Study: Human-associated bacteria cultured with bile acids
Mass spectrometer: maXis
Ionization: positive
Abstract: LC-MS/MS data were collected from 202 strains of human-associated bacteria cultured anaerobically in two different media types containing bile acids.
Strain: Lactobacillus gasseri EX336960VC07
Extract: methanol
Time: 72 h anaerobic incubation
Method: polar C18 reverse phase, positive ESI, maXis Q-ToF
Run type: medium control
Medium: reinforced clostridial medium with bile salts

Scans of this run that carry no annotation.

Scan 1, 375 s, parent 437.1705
strong (>30%): 109.0816 123.1033 128.9365 140.9463 141.9500 182.9771 213.1216 225.0999 255.0500 283.0912 291.1978 293.2616 340.3175 384.3370

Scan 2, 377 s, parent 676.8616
strong (>30%): 200.9415
medium (5-30%): 155.9952 226.9409 268.8643 321.3140 336.9162 338.3366 363.0338 404.9108 437.1831 516.0557 650.8647 658.8233 673.9889

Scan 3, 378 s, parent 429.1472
strong (>30%): 90.9584 158.9496
medium (5-30%): 81.0538 148.1124 164.9070 183.0976 311.2929 336.9218 341.2730 386.1193 395.1321 407.2533 426.2267 427.3289

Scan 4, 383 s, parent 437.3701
strong (>30%): 81.0494 161.1229 167.1303 202.8615 233.8674 237.0899 275.2268 281.1955 303.1851 305.2349 322.0011 357.3105 384.3281 387.9931

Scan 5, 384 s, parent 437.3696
strong (>30%): 81.0507 96.0689 121.0857 124.9354 129.0601 184.8739 195.1754 200.0108 201.1628 205.1799 216.9137 221.1197 223.0867 303.1145

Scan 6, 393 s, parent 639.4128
strong (>30%): 639.4063
medium (5-30%): 83.0661 90.9579 171.0507 201.9483 226.9358 227.9444 244.8299 301.1345 303.0499 384.1792 485.0738 500.3473 637.3816

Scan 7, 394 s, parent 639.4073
strong (>30%): 639.4092
medium (5-30%): 90.9581 127.0232 184.0606 200.9364 262.9102 283.2556 300.8914 301.0625 301.1299 310.9172 367.9295 570.3211 637.1137

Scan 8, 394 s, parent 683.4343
strong (>30%): 683.4316
medium (5-30%): 119.0727 133.0788 252.8695 294.1354 297.0778 320.8482 326.9162 352.8869 356.2620 359.9963 362.8653 463.0830 499.1670

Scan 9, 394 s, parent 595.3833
strong (>30%): 595.3826
medium (5-30%): 132.9786 158.9526 162.9733 174.9477 184.8791 252.8637 263.1997 284.8087 303.1352 320.8533 326.8854 388.8549 527.2677

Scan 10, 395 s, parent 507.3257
strong (>30%): 507.3311
medium (5-30%): 155.0526 173.0676 177.0599 184.0554 184.8760 205.1523 230.2380 233.0168 234.1842 259.0005 320.2160 474.4334 487.4066

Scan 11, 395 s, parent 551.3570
strong (>30%): 551.3561
medium (5-30%): 128.9376 138.0489 184.8800 212.9620 221.0661 252.8668 259.1216 281.0940 313.1654 437.2552 489.3013 494.2458 548.5029

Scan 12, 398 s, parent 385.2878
strong (>30%): 385.2869
medium (5-30%): 83.0413 93.0499 125.1120 156.1637 184.8729 202.8878 212.2274 215.1283 249.0941 304.9955

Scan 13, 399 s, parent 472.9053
strong (>30%): 200.9411
medium (5-30%): 83.0292 182.8891 186.8958 201.0755 224.8699 243.1977 305.2297 315.1592 320.1884 356.2541 425.1318 471.3223

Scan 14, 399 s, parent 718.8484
strong (>30%): 310.9231 378.9129
medium (5-30%): 166.0822 174.9393 200.9449 226.9322 242.9475 310.8145 317.1930 336.9317 362.9222 433.2581 577.5114 582.8778

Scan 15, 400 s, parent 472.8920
strong (>30%): 200.9423 471.3262
medium (5-30%): 80.9290 97.0846 134.9861 138.9629 184.8784 201.0673 201.9419 203.0571 256.2494 305.1408 315.1719 385.1779

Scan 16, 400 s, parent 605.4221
strong (>30%): 200.9399 605.4218
medium (5-30%): 158.9507 251.1188 264.1909 267.0043 310.9109 334.8410 336.9171 547.8059 587.2749
weak (<5%): 108.0387 473.3107 602.8687

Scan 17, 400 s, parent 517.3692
strong (>30%): 128.9386 517.3694
medium (5-30%): 83.0403 90.9575 184.8569 243.8387 250.1625 257.2538 289.9050 296.9559 312.8292 366.1232 378.2467 515.4238

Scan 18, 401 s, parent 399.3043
strong (>30%): 399.3032
medium (5-30%): 110.0859 145.0833 166.9021 189.0055 200.0800 215.1656 262.8617 321.3099 397.1780 397.2648

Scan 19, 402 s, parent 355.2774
strong (>30%): 355.2736
medium (5-30%): 78.9647 82.9306 90.9580 101.0261 102.9999 109.0842 119.0351 135.0338 147.0704 147.1051 174.0920 184.8756 218.0785

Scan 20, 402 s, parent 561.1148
strong (>30%): 109.0832 132.9637 158.9508 184.8784 256.2542 344.7902 360.3027 371.1350 377.2247 402.2353 441.0729 558.4379 559.1298 559.5125

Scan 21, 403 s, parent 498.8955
strong (>30%): 83.0415 90.9582 158.9500 226.9421
medium (5-30%): 91.9597 184.8806 225.9028 225.9580 230.2315 239.1398 244.8410 267.0569 477.0625 496.8272

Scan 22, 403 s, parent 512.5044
strong (>30%): 256.2551 283.2547 512.4982
medium (5-30%): 88.0561 102.0758 230.2385 255.2245 257.2566 262.8485 274.2680 284.2588 285.2639
weak (<5%): 244.8341 270.3168

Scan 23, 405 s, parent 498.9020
strong (>30%): 90.9581 158.9513
medium (5-30%): 98.0853 139.1368 161.0027 184.8746 226.9428 252.8681 283.2566 355.1920 437.2642 496.3296 496.8280 497.3201

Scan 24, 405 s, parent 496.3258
strong (>30%): 83.0423 90.9583 158.9489 226.9413
medium (5-30%): 184.8766 251.1681 299.1910 346.7885 348.3007 357.1366 359.2512 493.2135 493.3013 496.3332

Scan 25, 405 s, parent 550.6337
strong (>30%): 550.6279
medium (5-30%): 131.0589 158.9545 179.0941 212.0270 342.8499 345.2294 437.2526 439.2683 465.2076 494.0038 519.3333 547.4906 548.3284

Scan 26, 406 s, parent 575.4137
strong (>30%): 575.4124
medium (5-30%): 192.0670 200.9393 233.0074 233.0336 239.0787 252.2603 270.2368 276.1341 348.2823 425.2274 435.2486 437.2647 517.3801

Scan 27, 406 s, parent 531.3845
strong (>30%): 531.3828
medium (5-30%): 128.9374 131.1692 200.9368 215.0180 250.1640 329.0463 494.7725 529.3618
weak (<5%): 158.9463 184.8743 268.2649 284.2511 371.6612

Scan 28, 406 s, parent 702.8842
strong (>30%): 158.9506 226.9419
medium (5-30%): 90.9588 227.9417 294.9298 306.1824 362.8448 362.9166 565.1561
weak (<5%): 133.9712 184.0540 232.9025 359.2029 446.8980

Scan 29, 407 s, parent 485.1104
strong (>30%): 485.1064
medium (5-30%): 90.9570 107.9508 184.1969 184.8780 240.2215 240.2496 255.2198 283.2528 284.2584 300.9092 315.3267 404.6572 483.4394

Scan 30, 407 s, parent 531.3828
strong (>30%): 531.3830
medium (5-30%): 90.9542 146.9920 156.9349 200.9408 226.9404 256.2592 256.9478 332.2039 347.9726 364.1441 375.2571 393.2243 496.3291

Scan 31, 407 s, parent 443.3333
strong (>30%): 443.3283
medium (5-30%): 107.9486 123.0248 261.1148 266.1898 286.1693 321.1691 355.0726 359.0176 377.2656 382.9607 441.3134 441.3589
weak (<5%): 303.8511

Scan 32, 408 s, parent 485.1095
strong (>30%): 485.1119
medium (5-30%): 90.9569 156.9773 158.9517 228.2207 256.2492 257.2576 270.0098 283.2523 284.2622 301.0508 335.1791 437.2560 438.2533

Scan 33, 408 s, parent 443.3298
strong (>30%): 443.3326
medium (5-30%): 108.0684 128.9375 149.0276 261.1222 264.9327 282.0461 304.9683 357.1399 359.2496
weak (<5%): 119.0713 185.1099 374.2926 441.2051

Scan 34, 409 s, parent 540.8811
strong (>30%): 200.9398
medium (5-30%): 90.9570 102.0759 158.9477 184.8772 226.8674 256.2507 308.1963 311.2877 312.2930 336.9212
weak (<5%): 147.0619 284.2883 537.3391

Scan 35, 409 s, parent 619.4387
strong (>30%): 619.4373
medium (5-30%): 248.1233 273.1396 338.3369 352.9090 393.9788 415.9629 457.9915 477.9912 485.1176 539.9965 617.1215 617.1627 617.8703

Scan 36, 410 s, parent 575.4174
strong (>30%): 575.4140
medium (5-30%): 177.1519 200.9423 296.2556 301.1992 437.2605
weak (<5%): 184.8642 242.8287 253.0992 371.1542 378.9094 446.8968 504.2952 505.0659

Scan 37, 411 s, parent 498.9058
strong (>30%): 90.9578 158.9500 212.2273 226.9391
medium (5-30%): 159.9546 184.8760 226.8686 240.2659 252.8672 284.1222 303.2502 311.2898 496.3381 496.5020

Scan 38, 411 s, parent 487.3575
strong (>30%): 487.3560
medium (5-30%): 90.9568 158.9488 485.1125
weak (<5%): 148.9213 184.9680 201.1940 203.0883 228.2145 255.1088 284.8079 398.3744 443.2386 485.3692

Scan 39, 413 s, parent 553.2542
strong (>30%): 553.2549
medium (5-30%): 419.1767 550.6270 551.6312
weak (<5%): 90.9586 128.9349 184.8739 226.9410 241.0677 283.2560 284.8105 420.1804 437.2513 444.8201

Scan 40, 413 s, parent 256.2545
strong (>30%): 256.2512
medium (5-30%): 88.0561 92.0330 131.0485 158.1458 173.0698 186.1719 217.0884 228.2320 254.1578
weak (<5%): 90.9561 96.0736

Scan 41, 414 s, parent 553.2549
strong (>30%): 550.6279 553.2564
medium (5-30%): 90.9575 311.2825 419.1755 551.6300
weak (<5%): 216.9117 226.9553 288.1463 300.0671 313.1739 437.2660 506.2523 551.2626

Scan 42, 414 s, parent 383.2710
strong (>30%): 383.2714
medium (5-30%): 164.0654 179.1298 184.8748 207.0921 211.1680 247.0961 277.1346 305.1284

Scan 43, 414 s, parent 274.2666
strong (>30%): 274.2663
medium (5-30%): 88.0583 102.0744 147.0791 187.0442 254.2379 256.2560
weak (<5%): 90.9548 125.0632 148.0660 148.0929 171.1146 230.1258 258.9936

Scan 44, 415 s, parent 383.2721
strong (>30%): 383.2730
medium (5-30%): 80.9285 123.0253 207.0970 209.1095 327.1784 340.1415 364.3562 365.3117 381.2150 381.2596

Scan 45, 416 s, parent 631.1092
strong (>30%): 158.9481 226.9395
medium (5-30%): 90.9574 132.9690 184.8750 252.8683 284.2549 294.8603 357.1366 362.8408 430.8321 567.4132 628.4277 631.1053

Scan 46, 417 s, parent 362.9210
strong (>30%): 90.9577 158.9497
medium (5-30%): 226.9408

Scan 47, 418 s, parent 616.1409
strong (>30%): 357.0648 358.0599 616.1401
medium (5-30%): 83.0405 91.0387 200.9405 221.0736 239.0872 240.0831 284.9966 287.0011 299.0563 301.0509 356.0572

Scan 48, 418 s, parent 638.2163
strong (>30%): 90.9582 158.9499 200.9370 226.9415
medium (5-30%): 226.8649 227.9456 334.1241 362.8420 397.7831 437.2018 559.0791 569.2995 634.4523 635.4927

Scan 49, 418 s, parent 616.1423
strong (>30%): 357.0606 616.1380
medium (5-30%): 83.0407 167.0420 221.0735 222.0747 239.0876 240.0880 241.0822 268.9935 285.0043 301.0484 356.0615 358.0611

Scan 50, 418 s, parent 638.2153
strong (>30%): 90.9580 158.9498 226.9406
medium (5-30%): 161.0084 200.9370 226.8716 295.8541 311.2836 437.2536 535.3738 635.1088 635.4503 636.1107 636.4144

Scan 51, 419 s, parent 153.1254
strong (>30%): 153.1244
medium (5-30%): 96.0641 98.0661 109.0605 125.0918
weak (<5%): 81.0241 85.0195 95.0532 111.0781 116.0443 123.0830 124.0721 138.0776

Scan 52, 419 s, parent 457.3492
strong (>30%): 457.3467
medium (5-30%): 90.9575 183.9535 184.8743 250.8643 264.8529 288.9849 455.2637 455.3177
weak (<5%): 120.0739 120.9704 181.1060 185.8836 437.2171

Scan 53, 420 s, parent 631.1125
strong (>30%): 158.9514 226.9413 631.1162
medium (5-30%): 90.9560 174.9397 200.9460 288.1501 294.8513 362.8476 628.4948
weak (<5%): 226.8682 321.1559 362.8795 629.1447

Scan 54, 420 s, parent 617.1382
strong (>30%): 615.1372 617.1379
medium (5-30%): 147.0513 151.0295 239.0832 240.0837 269.9801 287.0017 355.0652 356.0638 357.0644 358.0587 359.0551
weak (<5%): 222.0729

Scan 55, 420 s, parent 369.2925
strong (>30%): 184.8745 369.2909
medium (5-30%): 132.9667 157.0637 179.0596 185.8732 186.8806 209.0621 251.0870 267.9890 283.2521 285.2898 327.0242 349.2379

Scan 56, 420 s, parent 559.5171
strong (>30%): 559.5195
medium (5-30%): 90.9583 158.9516 163.0213 200.9409 216.9114 218.9062 224.0544 226.9388 283.2583 284.2534 309.1410 311.2869 354.9722

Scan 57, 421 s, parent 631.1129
strong (>30%): 158.9501 226.9416 631.1111
medium (5-30%): 90.9560 200.9371 226.8669 357.1419 361.2863 362.9162 375.1543 400.7929 426.3060 469.1107 561.1336

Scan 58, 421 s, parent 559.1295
strong (>30%): 559.1287
medium (5-30%): 82.9270 200.9372 226.9457 284.2525 311.2802 312.2955 357.1414
weak (<5%): 90.9550 158.9483 286.9802 389.2955 557.3833 557.4198

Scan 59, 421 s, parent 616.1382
strong (>30%): 357.0621 616.1380
medium (5-30%): 221.0753 222.0775 239.0835 240.0865 241.0799 266.9886 268.9847 286.0055 287.0011 301.0497 355.0671 358.0638

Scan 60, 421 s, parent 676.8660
strong (>30%): 200.9406 336.9218
medium (5-30%): 83.0409 201.9417 226.9454 378.9117 404.9150
weak (<5%): 174.9429 539.4226 605.9811
